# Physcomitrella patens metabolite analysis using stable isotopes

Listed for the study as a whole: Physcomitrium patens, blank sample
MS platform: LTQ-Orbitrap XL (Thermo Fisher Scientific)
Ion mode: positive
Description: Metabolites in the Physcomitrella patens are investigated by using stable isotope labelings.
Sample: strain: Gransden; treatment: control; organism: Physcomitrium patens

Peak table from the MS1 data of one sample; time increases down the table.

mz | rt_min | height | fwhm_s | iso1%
418.223 | 37.02 | 2.5e5 | 18 | 27
457.233 | 37.02 | 2.1e5 | 14 | 21
241.567 | 37.02 | 2.1e5 | 14 | 27
302.305 | 37.02 | 1.9e5 | 10 | 18
414.140 | 37.02 | 1.8e5 | 10 | 44
281.102 | 37.05 | 2.8e5 | 14 | 18
105.070 | 37.05 | 2.5e5 | 10 | 7
811.309 | 37.05 | 2.3e5 | 14 | 47
469.280 | 37.11 | 2.5e5 | 10 | 26
271.188 | 37.22 | 3.2e5 | 18 | 13
173.154 | 37.22 | 1.7e5 | 20 | 10
280.248 | 37.22 | 1.7e5 | 20 | 20
330.300 | 37.34 | 1.7e5 | 10 | 20
518.324 | 37.46 | 6.4e5 | 12 | 29
518.324 | 37.87 | 8.3e5 | 12 | 28
256.300 | 37.87 | 7.3e5 | 12 | 16
387.180 | 37.94 | 4.5e5 | 14 | 24
307.206 | 37.94 | 3.1e5 | 13 | 22
300.290 | 37.94 | 2.7e5 | 10 | 17
343.227 | 37.94 | 2.3e5 | 13 | 21
225.202 | 38.09 | 1.3e5 | 13 | 21
494.324 | 38.19 | 6.0e5 | 12 | 22
304.300 | 38.19 | 3.0e5 | 8 | 24
518.325 | 38.40 | 1.6e5 | 12 | 32
615.405 | 38.45 | 4.6e5 | 23 | 39
126.002 | 38.45 | 3.7e5 | 16 | -
864.491 | 38.45 | 2.7e5 | 21 | 14
287.233 | 38.45 | 2.1e5 | 27 | -
126.113 | 38.45 | 1.3e5 | 24 | -
126.039 | 38.48 | 3.5e5 | 26 | -
126.076 | 38.48 | 2.5e5 | 24 | -
864.241 | 38.48 | 2.4e5 | 26 | 84
307.206 | 38.48 | 2.2e5 | 14 | 22
125.965 | 38.48 | 1.9e5 | 26 | -
863.990 | 38.48 | 1.4e5 | 24 | 85
343.227 | 38.48 | 1.4e5 | 12 | 20
850.510 | 38.52 | 5.4e5 | 21 | 64
696.417 | 38.60 | 5.2e5 | 12 | 31
661.380 | 38.60 | 4.3e5 | 12 | 37
499.327 | 38.60 | 3.1e5 | 12 | 32
517.337 | 38.60 | 2.0e5 | 12 | 28
355.284 | 38.64 | 1.6e5 | 12 | 25
286.311 | 38.68 | 3.0e5 | 13 | 17
346.332 | 38.72 | 5.1e5 | 10 | 18
387.181 | 38.72 | 2.6e5 | 25 | 25
703.391 | 38.72 | 1.9e5 | 13 | 36
494.325 | 38.85 | 3.2e5 | 13 | 25
327.283 | 38.93 | 1.9e5 | 10 | -
358.332 | 39.02 | 1.7e5 | 11 | 18
599.410 | 39.07 | 8.3e5 | 41 | 43
1174.116 | 39.15 | 1.5e5 | 21 | 36
1160.135 | 39.20 | 5.0e5 | 21 | -
478.293 | 39.33 | 4.1e5 | 13 | 24
703.390 | 39.37 | 2.1e5 | 12 | 37
720.417 | 39.37 | 1.7e5 | 12 | 38
517.337 | 39.37 | 1.6e5 | 12 | 33
541.337 | 39.37 | 1.5e5 | 12 | 32
317.211 | 39.41 | 2.8e5 | 15 | 20
679.390 | 39.41 | 2.7e5 | 12 | 33
696.417 | 39.41 | 2.1e5 | 12 | 31
489.306 | 39.49 | 7.1e5 | 12 | 28
327.253 | 39.49 | 6.6e5 | 12 | 22
272.116 | 39.49 | 1.6e5 | 12 | 18
257.190 | 39.76 | 8.1e5 | 13 | 20
317.211 | 39.76 | 3.1e5 | 13 | 21
482.324 | 39.83 | 3.4e5 | 13 | 24
478.293 | 39.97 | 3.2e5 | 12 | 25
633.415 | 40.05 | 2.2e5 | 31 | 37
672.417 | 40.14 | 5.1e5 | 13 | 35
637.379 | 40.14 | 4.8e5 | 13 | 32
493.337 | 40.14 | 2.8e5 | 13 | 30
475.327 | 40.14 | 2.7e5 | 13 | 29
331.284 | 40.14 | 1.4e5 | 13 | 21
322.222 | 40.18 | 4.7e5 | 13 | 15
305.196 | 40.18 | 2.8e5 | 13 | 18
350.254 | 40.18 | 2.3e5 | 13 | 17
1156.136 | 40.23 | 2.0e5 | 26 | -
1156.637 | 40.27 | 8.1e5 | 26 | 22
1157.139 | 40.27 | 5.5e5 | 26 | 7
257.190 | 40.27 | 2.7e5 | 13 | 19
1156.387 | 40.31 | 5.5e5 | 26 | 137
617.420 | 40.39 | 4.2e5 | 13 | 47
288.253 | 40.39 | 3.1e5 | 11 | 18
508.340 | 40.42 | 2.4e5 | 13 | 31
387.180 | 40.54 | 1.7e5 | 22 | 25
317.211 | 40.58 | 2.7e5 | 14 | 22
267.123 | 40.58 | 1.4e5 | 14 | -
275.201 | 40.62 | 4.1e5 | 16 | 19
356.352 | 40.76 | 2.4e5 | 11 | 22
256.227 | 40.84 | 1.6e5 | 20 | 14
332.331 | 40.87 | 1.8e5 | 9 | 24
655.391 | 41.09 | 2.1e5 | 12 | 35
672.417 | 41.09 | 1.6e5 | 12 | 38
687.411 | 41.09 | 1.4e5 | 16 | 49
493.338 | 41.09 | 1.4e5 | 12 | 29
330.279 | 41.16 | 8.4e5 | 12 | 19
244.191 | 41.16 | 2.4e5 | 65 | 17
228.196 | 41.16 | 1.4e5 | 87 | 14
271.249 | 41.19 | 1.6e5 | 12 | -
125.409 | 41.19 | 1.5e5 | 47 | -
125.446 | 41.23 | 1.4e5 | 47 | -
846.762 | 41.26 | 3.9e5 | 52 | 66
846.512 | 41.26 | 2.5e5 | 47 | 156
496.340 | 41.47 | 5.6e5 | 13 | 23
402.394 | 41.47 | 2.1e5 | 11 | 23
497.311 | 41.47 | 1.6e5 | 11 | 28
759.416 | 41.47 | 1.5e5 | 20 | 37
546.356 | 41.47 | 1.4e5 | 13 | 30
314.342 | 41.55 | 2.9e5 | 11 | 20
867.474 | 41.55 | 1.9e5 | 11 | 52
409.274 | 41.91 | 3.4e5 | 12 | 29
326.378 | 41.95 | 6.1e5 | 12 | 22
386.363 | 41.99 | 2.1e5 | 12 | 24
438.337 | 41.99 | 1.4e5 | 10 | 30
327.217 | 42.03 | 1.4e5 | 13 | 15
787.448 | 42.25 | 1.6e5 | 16 | 43
296.147 | 42.28 | 1.4e5 | 14 | 23
991.673 | 42.30 | 6.5e5 | 10 | 52
689.426 | 42.39 | 4.1e5 | 13 | 44
336.238 | 42.42 | 4.5e5 | 11 | 15
319.212 | 42.42 | 2.8e5 | 12 | 15
364.270 | 42.42 | 1.7e5 | 12 | 13
540.426 | 42.59 | 4.1e5 | 11 | 34
424.801 | 42.63 | 1.3e5 | 14 | 55
343.227 | 42.63 | 1.3e5 | 18 | 28
271.242 | 42.71 | 4.7e5 | 14 | 22
409.274 | 42.71 | 2.3e5 | 14 | 27
713.426 | 42.79 | 6.8e5 | 16 | 46
480.309 | 42.79 | 4.6e5 | 12 | 23
170.097 | 42.79 | 4.5e5 | 7 | 18
551.374 | 42.79 | 1.4e5 | 16 | 35
213.149 | 42.90 | 6.5e5 | 7 | 15
617.420 | 42.90 | 1.8e5 | 49 | 45
181.122 | 42.94 | 1.4e5 | 17 | 14
354.285 | 43.23 | 5.5e5 | 15 | 20
382.317 | 43.23 | 1.4e5 | 13 | 19
365.248 | 43.28 | 2.3e5 | 12 | 27
283.206 | 43.32 | 2.4e5 | 20 | 21
522.356 | 43.36 | 7.2e5 | 19 | 25
312.363 | 43.44 | 7.3e5 | 14 | 22
301.217 | 43.44 | 5.7e5 | 17 | 20
705.422 | 43.48 | 1.4e5 | 16 | 43
610.372 | 43.52 | 7.7e5 | 14 | 31
523.327 | 43.56 | 7.5e5 | 12 | 31
558.364 | 43.56 | 3.5e5 | 12 | 34
379.285 | 43.56 | 2.8e5 | 12 | 25
541.338 | 43.56 | 2.0e5 | 12 | 33
689.426 | 43.56 | 1.6e5 | 12 | 43
527.374 | 43.56 | 1.6e5 | 12 | 37
713.426 | 43.63 | 2.1e5 | 16 | 48
438.817 | 43.63 | 1.7e5 | 14 | 49
499.327 | 43.67 | 7.1e5 | 12 | 29
534.364 | 43.67 | 3.4e5 | 14 | 29
355.284 | 43.67 | 2.4e5 | 14 | 25
517.337 | 43.67 | 1.7e5 | 12 | 29
343.227 | 43.75 | 7.6e5 | 15 | 24
729.421 | 43.79 | 3.1e5 | 19 | 46
764.458 | 43.79 | 1.5e5 | 15 | 41
747.431 | 43.79 | 1.5e5 | 15 | 51
283.206 | 43.84 | 1.5e5 | 17 | -
289.253 | 43.92 | 4.5e5 | 15 | 22
271.242 | 43.92 | 3.8e5 | 15 | 25
527.373 | 43.92 | 1.4e5 | 15 | 34
624.387 | 43.96 | 1.6e5 | 15 | 26
301.216 | 44.00 | 4.1e5 | 15 | 24
379.285 | 44.04 | 2.6e5 | 12 | 26
541.338 | 44.04 | 1.6e5 | 12 | 32
200.201 | 44.08 | 5.0e5 | 12 | -
558.364 | 44.08 | 2.4e5 | 12 | 34
708.417 | 44.12 | 3.3e5 | 17 | 42
343.227 | 44.20 | 4.3e5 | 14 | 26
200.204 | 44.24 | 1.9e5 | 14 | -
200.191 | 44.24 | 1.3e5 | 14 | -
435.290 | 44.28 | 2.0e5 | 14 | 30
534.364 | 44.32 | 2.9e5 | 12 | 24
355.284 | 44.32 | 2.1e5 | 14 | 27
517.338 | 44.32 | 1.9e5 | 14 | 26
825.485 | 44.65 | 3.7e5 | 13 | 44
842.512 | 44.65 | 2.5e5 | 13 | 45
663.433 | 44.65 | 1.3e5 | 13 | 38
696.482 | 44.69 | 1.5e5 | 16 | 42
708.418 | 44.78 | 2.3e5 | 46 | 38
391.264 | 44.87 | 8.1e5 | 15 | 30
373.253 | 44.87 | 4.1e5 | 13 | 29
552.331 | 44.87 | 2.7e5 | 18 | 27
409.274 | 44.87 | 2.3e5 | 15 | 32
670.430 | 44.87 | 1.6e5 | 15 | 32
548.372 | 44.87 | 1.6e5 | 18 | 29
279.232 | 44.91 | 2.1e5 | 13 | 20
226.217 | 44.99 | 1.9e5 | 13 | 13
510.356 | 44.99 | 1.4e5 | 13 | 24
568.458 | 45.12 | 7.6e5 | 13 | 36
616.464 | 45.12 | 2.3e5 | 13 | 31
676.456 | 45.16 | 1.6e5 | 15 | 36
303.232 | 45.29 | 6.9e5 | 15 | 23
327.079 | 45.29 | 3.9e5 | 12 | 21
572.438 | 45.29 | 3.4e5 | 12 | 30
391.264 | 45.29 | 3.2e5 | 15 | 29
234.186 | 45.32 | 1.3e5 | 14 | 16
712.478 | 45.44 | 3.3e5 | 14 | 39
